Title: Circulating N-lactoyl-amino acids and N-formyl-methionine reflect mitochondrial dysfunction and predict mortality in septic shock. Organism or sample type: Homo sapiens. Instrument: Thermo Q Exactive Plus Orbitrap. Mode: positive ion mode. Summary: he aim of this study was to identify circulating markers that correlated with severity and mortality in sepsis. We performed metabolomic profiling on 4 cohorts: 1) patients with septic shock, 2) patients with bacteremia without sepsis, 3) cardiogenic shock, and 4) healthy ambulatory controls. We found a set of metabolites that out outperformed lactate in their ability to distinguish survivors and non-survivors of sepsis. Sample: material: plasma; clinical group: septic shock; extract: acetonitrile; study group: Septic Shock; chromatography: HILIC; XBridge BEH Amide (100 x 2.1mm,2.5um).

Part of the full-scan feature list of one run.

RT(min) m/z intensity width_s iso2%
1.66 517.330 6.6e6 5 -
1.66 464.282 6.2e6 5 -
1.66 372.310 3.7e6 6 -
1.66 500.303 3.2e6 5 -
1.66 482.293 2.6e6 5 -
1.66 396.310 1.8e6 6 -
1.68 370.295 1.2e7 6 2
1.68 126.091 1.2e7 10 -
1.68 583.254 4.1e6 6 -
1.68 299.139 4.1e6 6 -
1.68 154.086 3.5e6 12 -
1.68 171.113 3.2e6 10 -
1.68 705.228 2.9e6 5 -
1.68 330.246 2.1e6 5 -
1.68 568.338 1.3e6 5 -
1.68 480.344 1.2e6 6 -
1.70 496.339 6.2e7 6 5
1.70 522.355 4.3e7 5 -
1.70 520.339 3.0e7 6 -
1.70 524.371 2.2e7 6 6
1.70 689.234 6.2e6 7 10
1.70 544.339 6.0e6 5 -
1.70 114.037 4.3e6 7 7
1.70 368.279 4.3e6 5 -
1.70 344.279 3.7e6 6 -
1.70 724.311 2.1e6 6 -
1.70 816.301 1.7e6 5 17
1.70 546.356 1.4e6 5 -
1.72 535.197 3.5e8 7 3
1.72 518.170 2.0e8 7 3
1.72 265.204 2.3e7 6 -
1.72 529.399 2.2e7 7 6
1.72 160.042 1.2e7 7 5
1.72 115.050 1.0e7 6 -
1.72 494.324 7.9e6 6 -
1.72 342.263 6.8e6 6 -
1.72 132.044 3.5e6 6 5
1.72 359.134 3.2e6 7 -
1.72 143.077 2.3e6 6 -
1.72 376.096 2.0e6 19 -
1.72 302.214 1.9e6 5 -
1.72 876.297 1.8e6 6 18
1.72 302.117 1.8e6 6 -
1.72 523.785 1.8e6 5 -
1.72 480.308 1.6e6 6 -
1.72 482.324 1.3e6 5 -
1.76 115.050 4.7e6 9 -
1.78 386.290 1.2e6 9 -
1.85 577.226 3.4e6 41 -
1.85 181.072 1.3e6 15 -
1.87 264.196 3.6e7 21 1
1.87 245.070 5.0e6 14 4
1.89 388.254 1.1e7 19 -
1.89 432.280 5.4e6 21 -
1.89 345.231 2.7e6 19 -
1.89 476.306 2.3e6 23 -
1.89 137.071 2.3e6 16 -
1.91 123.055 1.4e6 8 -
1.93 300.201 1.7e7 16 2
1.95 344.227 1.8e7 19 -
1.95 256.175 6.1e6 15 2
1.97 239.149 1.8e7 15 -
1.97 195.123 1.2e7 13 1
1.97 283.175 8.1e6 16 -
1.97 327.201 2.2e6 17 -
1.97 100.076 1.5e6 5 -
1.99 143.081 7.1e7 25 -
1.99 301.060 6.5e7 24 -
1.99 180.102 3.1e6 13 -
1.99 303.056 2.7e6 23 -
2.03 201.134 1.1e6 12 -
2.05 302.063 6.6e6 24 -
2.05 118.086 2.9e6 12 -
2.05 100.076 2.0e6 6 -
2.05 185.128 1.7e6 15 -
2.07 151.096 1.5e6 12 -
2.16 576.223 1.2e7 41 -
2.16 818.222 6.2e6 24 15
2.16 132.044 1.9e6 15 -
2.16 143.077 1.3e6 15 -
2.26 524.371 3.2e6 13 6
2.30 153.066 5.0e6 15 -
2.32 540.152 2.8e6 36 4
2.34 180.102 2.8e6 11 -
2.34 162.091 1.2e6 11 -
2.44 316.248 2.9e6 26 -
2.44 494.324 2.7e6 17 -
2.44 508.375 1.8e6 13 6
2.46 137.071 2.0e6 26 -
2.46 386.290 1.3e6 29 -
2.55 250.180 1.2e7 14 1
2.55 455.037 4.4e6 30 13
2.55 314.232 2.8e6 31 -
2.63 127.086 3.9e6 9 -
2.63 533.325 1.1e6 40 -
2.71 167.093 1.2e6 13 -
2.73 269.089 2.0e7 29 1
2.73 159.092 6.0e6 31 -
2.73 285.063 5.0e6 30 7
2.73 488.277 2.0e6 36 -
